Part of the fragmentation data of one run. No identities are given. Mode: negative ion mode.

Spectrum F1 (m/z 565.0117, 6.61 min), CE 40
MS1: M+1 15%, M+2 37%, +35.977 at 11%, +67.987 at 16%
	217.9617 -> 100.00
	264.9898 -> 26.44
	300.9899 -> 39.18
	302.9853 -> 19.65
	314.9861 -> 41.65
	320.9969 -> 41.85
	341.0029 -> 56.59
	352.9866 -> 30.25
	361.0068 -> 43.68
	380.9737 -> 14.94
	381.0215 -> 18.26
	400.9842 -> 29.74
	524.9996 -> 14.95
	565.0168 -> 44.82

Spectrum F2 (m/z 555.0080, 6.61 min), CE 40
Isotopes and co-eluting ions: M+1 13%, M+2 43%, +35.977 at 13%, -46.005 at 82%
	218.1962 -> 100.00
	314.9862 -> 18.35
	330.9958 -> 13.84
	340.9835 -> 38.06
	366.9864 -> 12.98
	386.9960 -> 14.47
	390.9765 -> 55.08
	410.9887 -> 20.31
	430.9939 -> 18.37
	451.0030 -> 16.93
	474.9910 -> 13.64
	494.9937 -> 14.70
	515.0047 -> 16.61
	555.0133 -> 37.43

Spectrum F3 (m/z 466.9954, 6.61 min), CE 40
	278.9863 -> 26.90
	290.9872 -> 30.74
	302.9854 -> 59.47
	322.9937 -> 50.63
	326.9874 -> 25.49
	338.9874 -> 39.97
	340.9842 -> 30.52
	342.9938 -> 35.55
	366.9886 -> 40.43
	386.9871 -> 35.55
	406.9919 -> 47.56
	426.9829 -> 56.59
	446.9915 -> 61.43
	466.9954 -> 100.00

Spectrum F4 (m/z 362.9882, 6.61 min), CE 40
	130.9823 -> 17.54
	158.9773 -> 28.54
	228.9880 -> 18.73
	256.9843 -> 23.40
	262.9918 -> 15.56
	266.9843 -> 18.30
	283.0004 -> 22.38
	294.9773 -> 14.28
	302.9834 -> 90.04
	314.9852 -> 19.47
	318.9791 -> 16.59
	322.9921 -> 72.56
	342.9879 -> 64.55
	362.9905 -> 100.00

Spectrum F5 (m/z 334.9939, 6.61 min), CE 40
	115.9195 -> 34.59
	130.9431 -> 35.35
	216.9888 -> 17.87
	218.9868 -> 13.42
	223.1127 -> 21.09
	226.9916 -> 13.71
	228.9886 -> 40.92
	264.9877 -> 15.72
	266.9854 -> 63.13
	267.1017 -> 11.96
	274.9925 -> 23.74
	294.9773 -> 60.64
	314.9843 -> 92.19
	334.9918 -> 100.00

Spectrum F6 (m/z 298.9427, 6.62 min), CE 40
	79.9562 -> 23.16
	98.9546 -> 8.96
	116.9946 -> 5.95
	190.9924 -> 4.30
	204.9888 -> 6.56
	218.9862 -> 3.80
	228.9884 -> 3.75
	232.9834 -> 8.57
	238.9926 -> 9.50
	250.9915 -> 4.24
	259.0005 -> 8.70
	278.9839 -> 38.45
	282.9942 -> 4.43
	298.9431 -> 100.00

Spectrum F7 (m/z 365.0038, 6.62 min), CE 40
	190.9924 -> 26.64
	228.9880 -> 45.76
	240.9890 -> 24.76
	256.9838 -> 32.27
	264.9860 -> 47.26
	266.9856 -> 38.78
	276.9888 -> 62.82
	278.9842 -> 84.38
	284.9969 -> 50.41
	296.9925 -> 35.91
	304.9879 -> 58.07
	316.9805 -> 49.68
	324.9886 -> 100.00
	344.9824 -> 98.98

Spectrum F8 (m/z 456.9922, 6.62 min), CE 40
	264.9889 -> 9.62
	270.2161 -> 10.85
	287.2224 -> 28.98
	288.2260 -> 100.00
	288.9906 -> 11.07
	289.2285 -> 10.97
	290.9877 -> 9.59
	302.9866 -> 10.89
	326.9872 -> 13.46
	376.9810 -> 30.18
	396.9810 -> 14.61
	416.9858 -> 21.89
	436.9928 -> 23.35
	456.9968 -> 46.97

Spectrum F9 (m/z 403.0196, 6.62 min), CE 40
	115.9196 -> 63.38
	130.9428 -> 77.48
	254.9858 -> 31.40
	266.9843 -> 48.74
	274.9926 -> 34.83
	278.9835 -> 56.48
	298.9922 -> 32.57
	302.9880 -> 47.50
	314.9832 -> 74.10
	316.9808 -> 48.57
	322.9912 -> 47.69
	342.9779 -> 100.00
	362.9846 -> 88.81
	382.9936 -> 86.14

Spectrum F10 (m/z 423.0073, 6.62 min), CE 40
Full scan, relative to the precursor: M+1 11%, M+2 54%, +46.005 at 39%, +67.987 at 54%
	218.7583 -> 22.80
	218.7860 -> 26.43
	228.9897 -> 23.82
	266.9878 -> 25.40
	278.9863 -> 100.00
	298.9923 -> 70.95
	314.9849 -> 64.79
	316.9855 -> 22.97
	318.9994 -> 45.66
	322.9927 -> 21.20
	342.9795 -> 68.73
	362.9836 -> 55.55
	382.9848 -> 44.45
	402.9853 -> 73.84

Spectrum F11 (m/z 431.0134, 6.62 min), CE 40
	218.9392 -> 68.87
	264.9903 -> 34.83
	278.9872 -> 30.67
	302.9841 -> 58.15
	306.9826 -> 31.82
	314.9892 -> 28.14
	326.9883 -> 30.27
	330.9775 -> 45.88
	340.9846 -> 31.27
	342.9835 -> 30.71
	350.9852 -> 57.22
	370.9909 -> 71.57
	390.9887 -> 100.00
	410.9906 -> 83.61

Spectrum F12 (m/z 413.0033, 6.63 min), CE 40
	228.9888 -> 18.32
	240.9878 -> 27.08
	264.9869 -> 23.78
	276.9890 -> 29.33
	292.9804 -> 23.69
	302.9839 -> 31.04
	306.9806 -> 34.34
	312.9853 -> 25.41
	324.9883 -> 22.34
	326.9867 -> 16.25
	332.9942 -> 35.29
	352.9811 -> 100.00
	372.9852 -> 65.32
	392.9828 -> 57.98

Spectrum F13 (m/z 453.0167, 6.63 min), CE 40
	112.9844 -> 100.00
	180.9722 -> 20.75
	220.2294 -> 7.00
	248.9601 -> 34.72
	276.9885 -> 6.90
	285.2066 -> 13.28
	326.9866 -> 6.10
	328.9801 -> 8.27
	352.9812 -> 9.58
	364.9825 -> 6.98
	372.9921 -> 6.63
	392.9839 -> 11.44
	412.9905 -> 8.66
	432.9891 -> 9.38

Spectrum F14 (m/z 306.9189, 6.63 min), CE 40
	102.9556 -> 100.00
	112.9845 -> 11.91
	190.9922 -> 10.81
	216.9887 -> 27.08
	217.8291 -> 26.17
	218.9858 -> 12.33
	226.9920 -> 19.07
	238.9923 -> 18.75
	240.9890 -> 20.50
	247.0005 -> 16.85
	258.9992 -> 8.86
	266.9839 -> 85.69
	278.9848 -> 16.31
	286.9903 -> 44.60

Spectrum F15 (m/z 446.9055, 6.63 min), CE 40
	146.9599 -> 49.49
	174.9553 -> 100.00
	218.0823 -> 35.69
	242.9431 -> 44.53
	252.9893 -> 10.97
	290.9829 -> 19.63
	302.9873 -> 12.47
	326.9896 -> 13.35
	338.9877 -> 14.64
	340.9833 -> 11.58
	366.9804 -> 19.02
	386.9872 -> 17.04
	406.9903 -> 25.56
	426.9917 -> 22.25

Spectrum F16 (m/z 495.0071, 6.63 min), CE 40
	112.9848 -> 55.82
	220.1850 -> 100.00
	240.9898 -> 36.97
	264.9884 -> 42.12
	267.2342 -> 51.70
	270.9989 -> 36.86
	290.9855 -> 37.25
	302.9870 -> 71.06
	330.9816 -> 37.82
	350.9892 -> 78.55
	414.9780 -> 93.75
	434.9877 -> 80.18
	455.0002 -> 78.12
	475.0046 -> 52.91

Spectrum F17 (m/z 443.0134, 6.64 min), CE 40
	102.9555 -> 87.84
	112.9840 -> 37.20
	218.1055 -> 100.00
	238.9307 -> 35.30
	276.9902 -> 29.44
	290.9855 -> 29.55
	294.9973 -> 22.80
	314.9838 -> 64.33
	334.9889 -> 28.45
	342.9762 -> 64.48
	362.9840 -> 60.15
	382.9897 -> 60.75
	402.9835 -> 96.87
	422.9905 -> 71.27

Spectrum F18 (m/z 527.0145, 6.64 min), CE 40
	68.9948 -> 31.01
	218.1996 -> 97.75
	218.2265 -> 100.00
	252.9882 -> 29.74
	312.9922 -> 31.59
	314.9885 -> 67.86
	342.9805 -> 32.23
	350.9871 -> 29.97
	362.9893 -> 55.81
	402.9980 -> 30.32
	426.9937 -> 40.69
	467.0009 -> 65.55
	487.0037 -> 57.77
	507.0126 -> 56.53

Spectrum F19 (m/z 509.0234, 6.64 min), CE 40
	174.9552 -> 49.90
	220.0679 -> 100.00
	264.9884 -> 34.87
	276.9889 -> 40.59
	290.9868 -> 42.23
	304.9140 -> 57.90
	340.9894 -> 34.51
	364.9929 -> 43.85
	385.0097 -> 33.08
	388.9890 -> 45.56
	428.9920 -> 59.79
	448.9962 -> 56.77
	469.0032 -> 62.10
	489.0044 -> 64.05

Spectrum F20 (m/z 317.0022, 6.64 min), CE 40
	112.9845 -> 100.00
	113.9878 -> 1.47
	116.9941 -> 1.47
	180.9721 -> 10.37
	190.9915 -> 1.15
	228.9886 -> 3.74
	240.9892 -> 1.36
	248.9645 -> 2.18
	248.9908 -> 2.39
	256.9822 -> 5.89
	266.9862 -> 5.44
	268.9811 -> 1.61
	276.9881 -> 6.29
	296.9962 -> 6.46

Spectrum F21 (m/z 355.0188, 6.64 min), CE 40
	154.9918 -> 13.10
	190.9918 -> 12.69
	216.9895 -> 15.25
	226.9915 -> 16.26
	228.9883 -> 35.52
	240.9893 -> 14.41
	244.9846 -> 13.62
	264.9909 -> 20.05
	266.9846 -> 51.19
	274.9925 -> 18.06
	287.2226 -> 21.85
	294.9819 -> 37.18
	314.9837 -> 100.00
	334.9912 -> 68.59

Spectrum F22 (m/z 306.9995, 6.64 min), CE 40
	92.9947 -> 7.53
	102.9556 -> 100.00
	112.9842 -> 15.21
	116.9947 -> 8.65
	190.9923 -> 12.59
	216.9887 -> 19.02
	218.9872 -> 9.82
	226.9915 -> 17.77
	238.9913 -> 15.03
	240.9892 -> 20.96
	247.0007 -> 17.79
	266.9841 -> 81.88
	278.9853 -> 16.72
	286.9899 -> 44.43

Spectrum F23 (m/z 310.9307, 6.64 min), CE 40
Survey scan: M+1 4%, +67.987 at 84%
	118.9649 -> 8.94
	121.0286 -> 5.22
	146.9601 -> 58.06
	174.9552 -> 100.00
	202.9921 -> 6.57
	210.1576 -> 6.30
	216.9896 -> 4.30
	218.2262 -> 7.89
	222.9991 -> 6.62
	240.9890 -> 7.17
	242.9435 -> 6.48
	250.9931 -> 15.23
	271.0024 -> 9.67
	290.9821 -> 30.35

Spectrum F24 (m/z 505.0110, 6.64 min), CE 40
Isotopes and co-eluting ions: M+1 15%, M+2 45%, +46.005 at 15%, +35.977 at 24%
	288.9907 -> 17.69
	290.9865 -> 51.17
	326.9863 -> 19.18
	340.9814 -> 100.00
	360.9871 -> 56.98
	376.9858 -> 17.71
	380.9955 -> 47.14
	401.0013 -> 25.02
	404.9855 -> 17.14
	424.9947 -> 27.10
	444.9967 -> 26.66
	465.0019 -> 30.08
	485.0059 -> 29.10
	505.0070 -> 70.75

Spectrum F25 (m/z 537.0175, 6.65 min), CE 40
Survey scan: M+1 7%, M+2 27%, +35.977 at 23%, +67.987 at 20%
	218.1674 -> 71.73
	218.1941 -> 34.25
	266.9868 -> 14.61
	302.9870 -> 39.67
	352.9823 -> 100.00
	372.9886 -> 66.50
	392.9937 -> 46.90
	413.0035 -> 33.67
	416.9834 -> 15.76
	433.0080 -> 23.77
	436.9890 -> 18.16
	476.9926 -> 19.69
	496.9988 -> 20.76
	517.0020 -> 26.39

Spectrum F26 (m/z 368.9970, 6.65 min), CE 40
	164.9262 -> 23.49
	216.9882 -> 18.19
	218.7575 -> 30.37
	240.9882 -> 16.88
	252.9882 -> 23.85
	268.9847 -> 13.17
	278.9872 -> 13.56
	280.9805 -> 14.64
	288.9871 -> 30.27
	300.9881 -> 19.46
	308.9933 -> 26.15
	328.9809 -> 100.00
	340.9839 -> 13.00
	348.9872 -> 69.09

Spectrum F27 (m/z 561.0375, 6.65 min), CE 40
	218.1964 -> 100.00
	264.9898 -> 21.18
	288.9907 -> 35.50
	302.9851 -> 18.99
	308.9952 -> 24.96
	316.9843 -> 26.03
	326.9874 -> 22.44
	336.9924 -> 27.54
	356.9958 -> 40.94
	376.9936 -> 31.18
	397.0049 -> 21.78
	417.0082 -> 28.12
	437.0068 -> 19.81
	500.9987 -> 27.34

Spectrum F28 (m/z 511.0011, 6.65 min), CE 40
	102.9557 -> 75.49
	112.9840 -> 37.52
	218.1697 -> 40.70
	218.2088 -> 47.56
	238.9314 -> 35.13
	284.9715 -> 36.67
	326.9833 -> 34.03
	410.9918 -> 43.95
	430.9926 -> 49.17
	450.9928 -> 52.69
	470.9980 -> 49.54
	491.0028 -> 47.17
	492.9803 -> 48.90
	510.9997 -> 100.00

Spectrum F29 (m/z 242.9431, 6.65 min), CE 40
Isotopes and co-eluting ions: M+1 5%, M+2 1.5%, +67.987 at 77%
	92.9944 -> 3.10
	116.9938 -> 1.77
	118.9651 -> 19.42
	128.9944 -> 1.69
	146.9601 -> 82.23
	160.9758 -> 3.71
	166.9919 -> 1.99
	174.9553 -> 100.00
	181.1595 -> 3.05
	194.9873 -> 2.84
	202.9923 -> 6.16
	218.1379 -> 8.20
	222.9782 -> 1.84
	223.0009 -> 6.30

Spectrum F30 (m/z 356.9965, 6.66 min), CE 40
	92.9944 -> 10.78
	116.9944 -> 15.49
	219.0041 -> 22.97
	228.9881 -> 9.87
	240.9879 -> 28.03
	266.9854 -> 54.30
	268.9833 -> 35.82
	276.9872 -> 41.60
	288.9904 -> 27.98
	290.9838 -> 19.74
	296.9983 -> 38.23
	308.9958 -> 11.85
	316.9803 -> 100.00
	336.9885 -> 76.51

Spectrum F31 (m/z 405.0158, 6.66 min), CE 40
	200.8802 -> 31.27
	240.9882 -> 51.97
	254.9862 -> 24.23
	260.9967 -> 39.64
	276.9874 -> 41.61
	278.9843 -> 37.56
	281.0036 -> 37.38
	290.9874 -> 31.18
	296.9954 -> 28.08
	304.9827 -> 33.46
	324.9896 -> 74.98
	344.9888 -> 45.19
	364.9807 -> 97.08
	384.9894 -> 100.00

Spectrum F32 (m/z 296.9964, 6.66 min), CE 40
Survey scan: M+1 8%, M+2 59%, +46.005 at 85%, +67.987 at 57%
	92.9265 -> 6.29
	140.9941 -> 4.42
	178.9915 -> 5.22
	180.9883 -> 3.96
	190.9919 -> 9.69
	209.0008 -> 5.52
	226.9926 -> 4.24
	228.9884 -> 36.43
	236.9956 -> 4.65
	248.9958 -> 22.40
	256.9822 -> 43.55
	268.9842 -> 4.10
	276.9886 -> 47.68
	296.9958 -> 100.00

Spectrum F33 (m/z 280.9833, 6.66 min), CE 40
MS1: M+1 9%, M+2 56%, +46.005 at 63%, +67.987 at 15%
	96.9589 -> 10.13
	116.9946 -> 6.08
	166.9919 -> 6.32
	194.9868 -> 5.65
	200.9961 -> 4.58
	204.9886 -> 12.21
	216.9893 -> 6.04
	218.9856 -> 10.39
	221.0027 -> 4.97
	232.9823 -> 15.26
	240.9884 -> 57.52
	252.9892 -> 6.05
	260.9993 -> 29.74
	280.9847 -> 100.00

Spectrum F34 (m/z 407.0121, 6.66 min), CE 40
	92.9948 -> 18.19
	152.9951 -> 19.85
	240.9890 -> 17.84
	252.9891 -> 18.70
	276.9896 -> 23.12
	286.9936 -> 17.37
	290.9836 -> 39.72
	316.9847 -> 19.39
	318.9786 -> 30.79
	326.9842 -> 73.24
	338.9831 -> 24.22
	346.9896 -> 68.96
	366.9798 -> 100.00
	386.9886 -> 80.17

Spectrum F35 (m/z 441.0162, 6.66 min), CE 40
	152.9952 -> 38.59
	217.9722 -> 100.00
	264.9902 -> 38.21
	266.9862 -> 59.77
	312.9884 -> 44.56
	314.9858 -> 41.77
	316.9817 -> 96.02
	336.9881 -> 70.38
	340.9885 -> 43.86
	352.9836 -> 60.64
	360.9890 -> 43.75
	380.9753 -> 79.97
	400.9809 -> 78.93
	420.9895 -> 82.62

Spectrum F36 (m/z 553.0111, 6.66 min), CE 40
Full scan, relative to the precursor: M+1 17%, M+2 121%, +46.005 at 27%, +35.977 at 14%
	68.9945 -> 48.29
	112.9842 -> 42.53
	116.9946 -> 34.62
	217.9636 -> 100.00
	268.9428 -> 44.26
	290.9884 -> 35.01
	302.9894 -> 36.57
	340.9856 -> 61.82
	404.9087 -> 88.62
	452.9910 -> 53.71
	472.9903 -> 41.63
	493.0004 -> 40.23
	513.0066 -> 49.32
	533.0179 -> 64.84

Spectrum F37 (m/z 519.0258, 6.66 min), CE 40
	78.9579 -> 28.96
	134.0461 -> 100.00
	264.9875 -> 15.03
	314.9854 -> 83.15
	328.9836 -> 19.03
	334.9908 -> 51.81
	350.9872 -> 15.33
	354.9996 -> 48.58
	375.0034 -> 43.73
	395.0107 -> 22.33
	418.9904 -> 19.13
	438.9892 -> 17.24
	458.9942 -> 23.57
	499.0020 -> 26.07

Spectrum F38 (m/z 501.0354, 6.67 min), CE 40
	276.9891 -> 66.77
	290.9865 -> 62.34
	296.9944 -> 100.00
	312.9907 -> 38.26
	317.0031 -> 63.18
	326.9867 -> 45.73
	337.0091 -> 67.50
	356.9752 -> 37.32
	376.9854 -> 48.41
	400.9921 -> 47.84
	420.9870 -> 40.16
	440.9833 -> 48.80
	460.9987 -> 57.76
	480.9946 -> 81.72

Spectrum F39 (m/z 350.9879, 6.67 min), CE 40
	216.9896 -> 15.25
	217.7663 -> 21.70
	217.7933 -> 15.00
	244.9839 -> 16.17
	262.9940 -> 11.99
	264.9904 -> 13.85
	266.9865 -> 13.42
	270.9983 -> 12.01
	282.9829 -> 13.02
	290.9842 -> 64.21
	302.9850 -> 29.03
	310.9933 -> 36.28
	330.9881 -> 43.90
	350.9839 -> 100.00

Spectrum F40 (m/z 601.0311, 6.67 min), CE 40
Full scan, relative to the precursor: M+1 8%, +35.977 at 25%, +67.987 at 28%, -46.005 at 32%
	146.9213 -> 18.79
	218.9110 -> 100.00
	226.9908 -> 15.12
	326.9861 -> 68.07
	364.9935 -> 15.31
	376.9818 -> 97.85
	396.9894 -> 38.57
	416.9928 -> 35.47
	437.0019 -> 62.55
	457.0078 -> 45.85
	477.0122 -> 18.91
	517.8328 -> 17.71
	581.0272 -> 21.11
	601.0273 -> 27.71

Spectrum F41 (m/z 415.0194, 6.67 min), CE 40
	220.0185 -> 43.78
	240.9888 -> 49.15
	268.9849 -> 27.76
	278.9866 -> 32.05
	286.9935 -> 33.60
	288.9896 -> 30.89
	290.9828 -> 51.10
	314.9833 -> 88.78
	326.9848 -> 48.29
	328.9812 -> 40.06
	334.9879 -> 56.42
	354.9824 -> 95.12
	374.9868 -> 100.00
	394.9935 -> 73.21

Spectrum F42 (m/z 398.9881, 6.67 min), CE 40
	240.9888 -> 11.54
	252.9884 -> 17.74
	264.9891 -> 10.84
	266.9865 -> 13.06
	270.9981 -> 11.11
	288.9900 -> 12.27
	290.9854 -> 43.51
	310.9931 -> 11.74
	318.9771 -> 41.19
	331.1509 -> 23.95
	338.9842 -> 54.44
	358.9904 -> 44.90
	378.9806 -> 58.35
	398.9898 -> 100.00

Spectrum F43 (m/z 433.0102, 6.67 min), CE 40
	218.7460 -> 37.08
	240.9888 -> 26.68
	276.9891 -> 23.74
	284.9718 -> 47.95
	288.9909 -> 20.06
	306.9771 -> 23.07
	324.9919 -> 19.96
	332.9962 -> 24.19
	352.9819 -> 72.46
	364.9870 -> 17.87
	372.9882 -> 49.49
	392.9816 -> 46.26
	412.9929 -> 52.83
	433.0060 -> 100.00

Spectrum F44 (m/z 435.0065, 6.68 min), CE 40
	240.9896 -> 20.39
	266.9866 -> 20.57
	267.2327 -> 100.00
	288.9911 -> 15.98
	290.9845 -> 38.94
	310.9937 -> 17.91
	311.9738 -> 35.38
	314.9886 -> 16.60
	326.9849 -> 43.95
	328.9821 -> 29.79
	354.9807 -> 29.69
	374.9911 -> 43.97
	394.9861 -> 44.48
	414.9870 -> 54.54

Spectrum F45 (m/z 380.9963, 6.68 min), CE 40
	218.2698 -> 25.01
	228.9888 -> 13.61
	252.9877 -> 23.63
	264.9875 -> 16.47
	266.9870 -> 16.35
	272.9935 -> 13.57
	290.9861 -> 33.15
	292.9825 -> 13.00
	294.9781 -> 12.79
	300.9881 -> 33.28
	314.9843 -> 12.47
	320.9945 -> 34.44
	340.9804 -> 100.00
	360.9868 -> 59.55

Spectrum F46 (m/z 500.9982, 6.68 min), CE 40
	276.9897 -> 99.01
	288.9897 -> 42.85
	290.9844 -> 100.00
	296.9951 -> 96.64
	317.0025 -> 86.63
	328.9832 -> 43.58
	337.0083 -> 72.53
	356.9796 -> 57.44
	376.9843 -> 42.13
	380.9911 -> 60.74
	400.9935 -> 56.26
	440.9867 -> 67.92
	460.9993 -> 69.43
	480.9990 -> 90.32

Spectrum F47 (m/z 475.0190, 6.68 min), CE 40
	92.9948 -> 23.84
	219.1118 -> 100.00
	302.9881 -> 35.51
	326.9886 -> 44.09
	330.9819 -> 25.54
	338.9876 -> 26.77
	346.9921 -> 24.03
	354.9861 -> 43.48
	374.9865 -> 70.81
	394.9947 -> 52.40
	407.2802 -> 66.26
	414.9821 -> 70.77
	434.9855 -> 73.07
	454.9992 -> 75.21

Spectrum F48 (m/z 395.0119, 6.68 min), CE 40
	102.9478 -> 29.65
	146.9371 -> 33.19
	190.9275 -> 33.62
	227.2012 -> 49.20
	240.9892 -> 46.51
	268.9836 -> 38.10
	278.9867 -> 24.43
	306.9769 -> 32.01
	314.9837 -> 93.94
	326.9853 -> 48.42
	330.9820 -> 24.13
	334.9896 -> 75.83
	354.9831 -> 89.31
	374.9890 -> 100.00

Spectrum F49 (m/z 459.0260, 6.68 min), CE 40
	264.9904 -> 60.94
	288.9898 -> 34.93
	292.9851 -> 38.73
	302.9838 -> 84.46
	330.9843 -> 59.25
	338.9885 -> 70.28
	350.9899 -> 51.97
	352.9859 -> 55.96
	354.9832 -> 64.55
	358.9877 -> 74.41
	378.9883 -> 81.83
	398.9902 -> 75.96
	418.9919 -> 83.80
	439.0008 -> 100.00

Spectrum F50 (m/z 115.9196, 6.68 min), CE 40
	99.9246 -> 46.80
	100.9250 -> 0.96
	115.9197 -> 100.00

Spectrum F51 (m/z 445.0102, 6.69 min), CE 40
	104.9525 -> 30.59
	218.8085 -> 97.35
	252.9885 -> 34.48
	288.9893 -> 41.18
	290.9851 -> 50.13
	300.9904 -> 32.56
	331.1518 -> 37.69
	340.9875 -> 30.19
	344.9954 -> 32.16
	364.9807 -> 100.00
	376.9877 -> 33.42
	384.9875 -> 89.43
	404.9916 -> 80.06
	424.9883 -> 97.08

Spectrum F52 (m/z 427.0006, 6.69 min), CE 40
	112.9845 -> 49.61
	218.1322 -> 100.00
	222.9606 -> 25.96
	252.9888 -> 31.41
	290.9829 -> 58.38
	318.9843 -> 28.32
	326.9846 -> 80.06
	338.9863 -> 43.12
	340.9836 -> 35.62
	346.9879 -> 58.85
	358.9938 -> 44.61
	366.9850 -> 75.18
	386.9900 -> 83.56
	406.9998 -> 65.15

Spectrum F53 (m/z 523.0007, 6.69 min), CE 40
	78.9576 -> 12.50
	220.0851 -> 17.64
	220.1119 -> 13.35
	287.2223 -> 79.25
	295.2632 -> 10.78
	302.9877 -> 10.84
	376.9861 -> 10.18
	378.9752 -> 23.00
	398.9901 -> 15.06
	442.9760 -> 11.07
	455.2412 -> 100.00
	482.9988 -> 21.11
	503.0027 -> 15.20
	523.0025 -> 40.94

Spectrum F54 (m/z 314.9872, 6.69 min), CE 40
	110.9744 -> 10.96
	116.9946 -> 4.70
	178.9917 -> 9.74
	216.9888 -> 10.42
	218.0779 -> 19.52
	226.9908 -> 10.72
	228.9889 -> 19.23
	244.9834 -> 8.47
	247.0005 -> 11.00
	264.9902 -> 5.89
	266.9853 -> 41.50
	274.9901 -> 12.39
	294.9828 -> 30.64
	314.9838 -> 100.00

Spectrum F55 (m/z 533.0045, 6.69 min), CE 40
	219.1407 -> 100.00
	288.9892 -> 88.23
	296.2681 -> 89.21
	302.9858 -> 54.39
	308.9937 -> 97.51
	329.0002 -> 55.76
	340.9830 -> 52.15
	349.0108 -> 71.29
	368.9786 -> 57.08
	452.9860 -> 48.63
	464.2856 -> 47.36
	473.0005 -> 48.80
	513.0107 -> 49.54
	532.9990 -> 97.02

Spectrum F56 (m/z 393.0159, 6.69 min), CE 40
	228.9886 -> 17.74
	240.9893 -> 18.53
	264.9879 -> 41.27
	266.9837 -> 27.83
	278.9856 -> 19.99
	284.9961 -> 25.91
	292.9833 -> 29.61
	302.9834 -> 23.42
	306.9792 -> 35.10
	312.9885 -> 48.56
	324.9908 -> 16.94
	332.9958 -> 52.39
	352.9811 -> 100.00
	372.9868 -> 84.74

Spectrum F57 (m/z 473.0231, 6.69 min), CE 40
	200.8812 -> 26.81
	304.9835 -> 20.96
	324.9925 -> 34.64
	326.9886 -> 31.29
	328.9808 -> 100.00
	348.9876 -> 70.70
	352.9847 -> 25.12
	364.9805 -> 46.43
	368.9962 -> 32.50
	372.9943 -> 30.23
	392.9849 -> 59.33
	412.9857 -> 54.16
	432.9880 -> 55.15
	452.9934 -> 50.25

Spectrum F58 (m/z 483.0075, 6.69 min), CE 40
	219.0801 -> 83.03
	240.9898 -> 33.55
	252.9900 -> 35.19
	290.9849 -> 100.00
	314.9855 -> 28.01
	318.9816 -> 50.36
	326.9881 -> 34.60
	338.9849 -> 62.85
	358.9932 -> 42.62
	382.9897 -> 36.59
	402.9866 -> 52.07
	422.9921 -> 42.21
	442.9935 -> 52.68
	462.9995 -> 64.73

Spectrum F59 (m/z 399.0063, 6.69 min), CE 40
	92.9276 -> 18.99
	148.9180 -> 19.90
	194.9234 -> 21.51
	218.1652 -> 21.11
	218.1926 -> 44.96
	252.9882 -> 27.47
	288.9896 -> 22.20
	290.9842 -> 82.19
	302.9858 -> 21.56
	318.9771 -> 68.76
	331.1532 -> 23.94
	338.9844 -> 95.57
	358.9907 -> 95.81
	378.9803 -> 100.00

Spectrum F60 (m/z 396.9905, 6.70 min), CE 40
	68.9947 -> 11.99
	90.9324 -> 25.83
	146.9221 -> 23.00
	192.9283 -> 24.61
	240.9868 -> 22.56
	288.9878 -> 25.46
	290.9857 -> 46.90
	308.9965 -> 12.93
	316.9893 -> 16.64
	328.9797 -> 22.55
	336.9892 -> 22.24
	356.9846 -> 46.58
	376.9797 -> 47.88
	396.9885 -> 100.00

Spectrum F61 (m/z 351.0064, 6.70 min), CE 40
	214.9924 -> 12.59
	216.9888 -> 22.79
	221.1545 -> 24.64
	236.1044 -> 21.44
	240.9888 -> 16.04
	244.9829 -> 22.73
	250.9924 -> 13.81
	264.9899 -> 18.02
	266.9856 -> 17.16
	270.9986 -> 15.75
	290.9844 -> 100.00
	302.9838 -> 36.34
	310.9921 -> 56.78
	330.9897 -> 62.11

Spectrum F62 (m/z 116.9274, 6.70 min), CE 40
	99.9246 -> 17.30
	100.9247 -> 2.19
	116.9277 -> 100.00

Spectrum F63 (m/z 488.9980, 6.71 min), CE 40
	96.9588 -> 23.57
	148.9562 -> 24.80
	219.7960 -> 47.36
	266.9861 -> 29.25
	300.9898 -> 23.60
	314.9865 -> 30.57
	364.9831 -> 22.75
	368.9939 -> 23.19
	388.9820 -> 50.15
	408.9877 -> 49.27
	428.9793 -> 49.73
	448.9949 -> 38.38
	469.0024 -> 42.31
	489.0052 -> 100.00

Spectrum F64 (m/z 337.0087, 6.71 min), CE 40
	116.9948 -> 17.87
	154.9917 -> 18.08
	200.8803 -> 18.30
	218.0615 -> 35.17
	220.9843 -> 14.48
	228.9877 -> 21.05
	240.9887 -> 22.26
	248.9952 -> 17.82
	256.9796 -> 16.88
	266.9858 -> 55.14
	268.9795 -> 18.94
	276.9873 -> 37.74
	296.9969 -> 54.13
	316.9797 -> 100.00

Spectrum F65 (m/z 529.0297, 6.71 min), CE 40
	220.1834 -> 100.00
	276.9907 -> 61.72
	290.9852 -> 36.98
	296.9964 -> 50.13
	312.9901 -> 41.77
	314.9875 -> 43.68
	324.9914 -> 62.20
	342.9832 -> 35.29
	344.9953 -> 57.18
	364.9924 -> 62.36
	448.9915 -> 41.55
	469.0060 -> 56.99
	488.9971 -> 59.66
	509.0013 -> 66.52

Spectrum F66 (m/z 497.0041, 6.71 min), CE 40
	218.2652 -> 43.02
	220.1472 -> 43.19
	221.1548 -> 84.62
	236.1054 -> 87.70
	264.9897 -> 38.57
	269.2140 -> 29.54
	361.1637 -> 100.00
	376.9886 -> 32.54
	396.9883 -> 29.64
	416.9890 -> 31.79
	436.9993 -> 34.59
	456.9936 -> 31.98
	477.0012 -> 35.79
	497.0022 -> 73.29

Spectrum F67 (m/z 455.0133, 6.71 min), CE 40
	78.9578 -> 14.25
	110.9840 -> 12.21
	167.0102 -> 10.11
	269.2121 -> 13.21
	285.2057 -> 6.35
	287.2226 -> 100.00
	290.9859 -> 12.02
	310.9914 -> 5.68
	326.9840 -> 6.85
	330.9976 -> 6.16
	374.9873 -> 7.63
	394.9922 -> 5.79
	414.9870 -> 8.08
	434.9943 -> 7.60

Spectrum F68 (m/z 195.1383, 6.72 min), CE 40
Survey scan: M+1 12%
	92.9279 -> 3.22
	109.0645 -> 2.43
	111.0804 -> 2.35
	116.9942 -> 1.21
	128.9944 -> 1.36
	130.9914 -> 7.64
	138.0675 -> 1.09
	148.9178 -> 0.65
	154.9930 -> 0.62
	166.9914 -> 1.54
	167.1431 -> 4.56
	174.9997 -> 1.31
	179.1069 -> 3.62
	195.1384 -> 100.00

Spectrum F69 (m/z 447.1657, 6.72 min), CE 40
	115.9194 -> 20.34
	130.9430 -> 12.02
	146.9600 -> 45.36
	174.9552 -> 100.00
	218.8009 -> 16.14
	242.9433 -> 33.76
	290.9849 -> 15.48
	298.9907 -> 16.19
	338.9842 -> 14.25
	340.9805 -> 13.65
	366.9808 -> 12.94
	386.9897 -> 17.43
	406.9864 -> 19.56
	426.9872 -> 20.21

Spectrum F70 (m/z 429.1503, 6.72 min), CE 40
	78.9578 -> 17.11
	220.1462 -> 37.96
	221.1541 -> 98.29
	236.1049 -> 100.00
	252.9890 -> 18.36
	293.1775 -> 30.00
	300.9903 -> 21.17
	302.9864 -> 34.47
	340.9809 -> 33.69
	348.9882 -> 24.17
	361.1631 -> 96.53
	368.9752 -> 48.39
	388.9830 -> 55.32
	408.9957 -> 54.64

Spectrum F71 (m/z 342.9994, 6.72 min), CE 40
	138.9099 -> 31.92
	156.9204 -> 16.37
	206.8972 -> 88.35
	214.9923 -> 15.58
	216.9885 -> 37.37
	234.9988 -> 16.48
	252.9889 -> 29.68
	256.9830 -> 21.60
	262.9922 -> 21.04
	274.8856 -> 34.07
	282.9811 -> 43.87
	283.0055 -> 17.03
	302.9830 -> 100.00
	322.9896 -> 83.64

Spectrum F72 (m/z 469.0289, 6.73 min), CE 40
	217.9043 -> 100.00
	264.9890 -> 47.24
	284.9964 -> 29.88
	300.9893 -> 26.49
	302.9883 -> 27.17
	305.0029 -> 43.95
	314.9877 -> 22.75
	325.0063 -> 24.91
	348.9941 -> 24.58
	368.9903 -> 30.05
	388.9871 -> 43.60
	408.9860 -> 48.41
	428.9910 -> 45.80
	448.9882 -> 64.01

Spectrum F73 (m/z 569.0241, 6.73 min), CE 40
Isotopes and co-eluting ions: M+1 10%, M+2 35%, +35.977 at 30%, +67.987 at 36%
	116.9272 -> 18.84
	221.1734 -> 64.60
	314.9850 -> 34.62
	334.9911 -> 24.27
	364.9815 -> 100.00
	384.9873 -> 61.28
	402.9865 -> 15.55
	404.9935 -> 52.15
	425.0001 -> 48.39
	445.0081 -> 21.01
	448.9899 -> 20.72
	468.9946 -> 21.01
	488.9939 -> 26.83
	548.9985 -> 15.78

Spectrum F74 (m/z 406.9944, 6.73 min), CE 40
	152.9950 -> 22.34
	240.9879 -> 18.56
	252.9889 -> 14.67
	290.9857 -> 37.71
	306.9825 -> 14.71
	316.9840 -> 16.24
	318.9778 -> 28.44
	326.9841 -> 60.85
	338.9858 -> 20.19
	346.9885 -> 53.59
	366.9796 -> 84.25
	386.9869 -> 74.03
	405.2656 -> 20.88
	406.9948 -> 100.00

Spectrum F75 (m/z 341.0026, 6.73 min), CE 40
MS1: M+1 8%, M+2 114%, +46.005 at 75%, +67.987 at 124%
	92.9949 -> 24.29
	115.9199 -> 14.60
	204.9893 -> 28.90
	214.9930 -> 15.08
	216.9885 -> 42.12
	218.2561 -> 65.90
	236.9948 -> 33.33
	252.9882 -> 91.75
	254.9851 -> 69.92
	272.9957 -> 52.03
	280.9854 -> 54.39
	290.9842 -> 49.32
	300.9883 -> 100.00
	320.9983 -> 94.37

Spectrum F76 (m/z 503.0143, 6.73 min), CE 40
	92.9943 -> 53.81
	267.2335 -> 85.92
	290.9859 -> 89.86
	326.9858 -> 100.00
	338.9870 -> 74.18
	358.9949 -> 50.22
	374.9891 -> 57.00
	376.9867 -> 64.97
	378.9835 -> 93.09
	402.9872 -> 97.87
	422.9876 -> 76.44
	442.9888 -> 99.47
	462.9988 -> 82.24
	482.9987 -> 94.77

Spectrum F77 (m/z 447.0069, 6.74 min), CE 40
	115.9194 -> 13.23
	146.9601 -> 41.36
	174.9553 -> 100.00
	242.9430 -> 45.04
	290.9839 -> 12.98
	298.9921 -> 11.32
	326.9892 -> 10.43
	338.9895 -> 12.40
	340.9857 -> 12.13
	346.9913 -> 9.17
	366.9887 -> 13.29
	386.9848 -> 13.62
	406.9838 -> 15.12
	426.9928 -> 16.82

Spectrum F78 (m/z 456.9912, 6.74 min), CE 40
	78.9579 -> 100.00
	287.2228 -> 18.20
	288.2259 -> 59.68
	290.9878 -> 27.58
	300.9908 -> 17.30
	302.9849 -> 18.57
	326.9884 -> 24.44
	336.9918 -> 20.63
	340.9826 -> 18.69
	356.9941 -> 24.04
	376.9812 -> 61.42
	396.9846 -> 56.45
	416.9842 -> 55.86
	436.9917 -> 70.21

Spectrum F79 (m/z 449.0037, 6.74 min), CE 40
	92.9944 -> 28.33
	264.9878 -> 56.67
	266.9871 -> 34.93
	278.9862 -> 26.18
	284.9960 -> 37.15
	300.9906 -> 38.47
	302.9857 -> 64.93
	305.0005 -> 26.32
	340.9879 -> 45.90
	348.9923 -> 47.19
	368.9770 -> 91.60
	388.9807 -> 91.25
	408.9916 -> 73.89
	428.9897 -> 100.00

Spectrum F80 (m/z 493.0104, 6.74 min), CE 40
	112.9843 -> 14.45
	252.9895 -> 12.40
	270.9232 -> 20.01
	276.9884 -> 12.41
	324.9909 -> 16.76
	326.9861 -> 15.54
	344.9413 -> 100.00
	364.9854 -> 24.71
	368.9793 -> 11.87
	392.9833 -> 27.47
	412.9890 -> 28.44
	432.9987 -> 16.10
	452.9938 -> 26.59
	472.9948 -> 39.40

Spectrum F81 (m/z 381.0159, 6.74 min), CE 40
	216.9889 -> 11.20
	228.9888 -> 12.08
	252.9877 -> 24.11
	264.9900 -> 10.97
	266.9857 -> 18.53
	272.9964 -> 13.22
	290.9859 -> 32.41
	292.9873 -> 11.26
	294.9816 -> 12.60
	300.9872 -> 34.00
	312.9908 -> 11.19
	320.9938 -> 29.80
	340.9810 -> 100.00
	360.9876 -> 46.56

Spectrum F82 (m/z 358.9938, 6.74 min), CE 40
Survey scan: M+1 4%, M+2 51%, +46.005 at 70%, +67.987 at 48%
	202.9907 -> 9.03
	240.9872 -> 7.12
	250.9910 -> 8.26
	252.9888 -> 12.27
	254.9852 -> 8.32
	268.9832 -> 8.34
	278.9862 -> 9.88
	288.9878 -> 8.31
	290.9852 -> 47.00
	292.9813 -> 8.90
	298.9910 -> 14.44
	318.9775 -> 44.75
	338.9835 -> 48.78
	358.9917 -> 100.00

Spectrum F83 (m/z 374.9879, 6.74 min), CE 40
	102.9556 -> 42.48
	112.9848 -> 11.54
	238.9315 -> 9.27
	240.9882 -> 16.38
	246.9990 -> 11.27
	268.9859 -> 11.90
	274.9946 -> 12.19
	294.9997 -> 11.38
	306.9782 -> 18.58
	314.9844 -> 60.16
	326.9839 -> 16.94
	334.9846 -> 38.72
	354.9867 -> 55.96
	374.9852 -> 100.00

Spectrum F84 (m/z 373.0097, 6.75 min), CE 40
	216.9889 -> 22.98
	225.0065 -> 16.94
	228.9884 -> 36.21
	248.9950 -> 25.06
	264.9880 -> 46.89
	266.9858 -> 60.95
	284.9946 -> 31.52
	292.9815 -> 43.39
	302.9871 -> 24.25
	304.9796 -> 24.57
	312.9889 -> 58.57
	332.9927 -> 61.17
	352.9814 -> 100.00
	357.0129 -> 28.45

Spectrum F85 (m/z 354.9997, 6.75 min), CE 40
	154.9914 -> 10.57
	190.9917 -> 10.01
	217.8664 -> 53.43
	228.9873 -> 21.74
	240.9885 -> 12.26
	246.9983 -> 15.02
	264.9882 -> 20.09
	266.9836 -> 39.16
	274.9924 -> 20.27
	287.2224 -> 12.37
	294.9815 -> 31.53
	306.9813 -> 13.77
	314.9843 -> 100.00
	334.9902 -> 56.66

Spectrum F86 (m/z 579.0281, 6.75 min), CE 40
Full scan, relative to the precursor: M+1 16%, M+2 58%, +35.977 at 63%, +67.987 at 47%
	102.9555 -> 68.65
	112.9844 -> 41.09
	218.8804 -> 25.98
	218.9068 -> 100.00
	238.9304 -> 30.44
	294.9988 -> 25.10
	326.9877 -> 42.48
	335.0092 -> 26.10
	340.9837 -> 25.29
	346.9940 -> 33.30
	354.9809 -> 24.41
	374.9858 -> 35.30
	394.9937 -> 34.01
	435.0061 -> 42.04

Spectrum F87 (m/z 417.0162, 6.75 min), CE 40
	228.9889 -> 24.53
	240.9873 -> 33.83
	252.9894 -> 24.33
	272.9949 -> 21.53
	288.9868 -> 37.50
	290.9856 -> 67.03
	306.9811 -> 17.96
	308.9956 -> 27.67
	316.9860 -> 24.73
	328.9860 -> 26.96
	336.9897 -> 32.99
	356.9767 -> 63.66
	376.9820 -> 100.00
	396.9891 -> 78.18

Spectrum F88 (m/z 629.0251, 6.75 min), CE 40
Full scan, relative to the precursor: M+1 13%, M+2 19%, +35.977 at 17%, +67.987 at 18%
	78.9579 -> 19.04
	152.9952 -> 18.08
	217.9412 -> 100.00
	217.9678 -> 48.34
	269.2121 -> 47.73
	326.9853 -> 22.74
	344.9952 -> 23.66
	364.9996 -> 19.97
	376.9820 -> 29.39
	404.9731 -> 18.23
	466.2559 -> 24.43
	485.0054 -> 20.76
	609.0090 -> 18.87
	629.0211 -> 17.68

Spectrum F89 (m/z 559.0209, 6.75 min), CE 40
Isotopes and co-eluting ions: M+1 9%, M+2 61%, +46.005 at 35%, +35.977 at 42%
	112.9844 -> 28.00
	152.9963 -> 20.95
	218.1633 -> 35.60
	218.1897 -> 100.00
	276.9890 -> 25.51
	326.9838 -> 29.32
	346.9926 -> 26.37
	374.9863 -> 30.27
	414.9950 -> 19.26
	438.9834 -> 21.11
	458.9965 -> 24.72
	478.9875 -> 27.37
	519.0032 -> 21.13
	539.0123 -> 18.71

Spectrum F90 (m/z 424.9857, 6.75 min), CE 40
	92.9943 -> 10.88
	112.9843 -> 12.46
	227.2011 -> 11.30
	276.9891 -> 16.10
	278.9872 -> 14.90
	288.9886 -> 14.76
	290.9867 -> 17.71
	314.9879 -> 15.22
	324.9874 -> 29.15
	344.9968 -> 23.40
	364.9805 -> 56.93
	384.9852 -> 43.85
	404.9918 -> 51.90
	424.9906 -> 100.00

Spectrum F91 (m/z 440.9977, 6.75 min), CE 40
	174.9556 -> 37.36
	218.0738 -> 92.68
	218.1008 -> 37.23
	264.9906 -> 44.30
	266.9851 -> 80.70
	314.9843 -> 60.71
	316.9803 -> 74.19
	336.9908 -> 48.28
	340.9896 -> 37.21
	352.9805 -> 59.86
	360.9955 -> 37.27
	380.9841 -> 82.37
	400.9814 -> 69.21
	420.9929 -> 100.00

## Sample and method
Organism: Edwardsiella tarda
Mass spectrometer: Agilent 6470A
Preparation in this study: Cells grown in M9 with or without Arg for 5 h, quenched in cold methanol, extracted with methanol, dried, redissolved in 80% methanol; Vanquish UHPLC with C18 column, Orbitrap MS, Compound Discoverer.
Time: 5 h
Strain: ATCC 15947
Material: Bacterial cells
Medium: M9 minimal medium
Treatment: exogenous L-arginine
Study: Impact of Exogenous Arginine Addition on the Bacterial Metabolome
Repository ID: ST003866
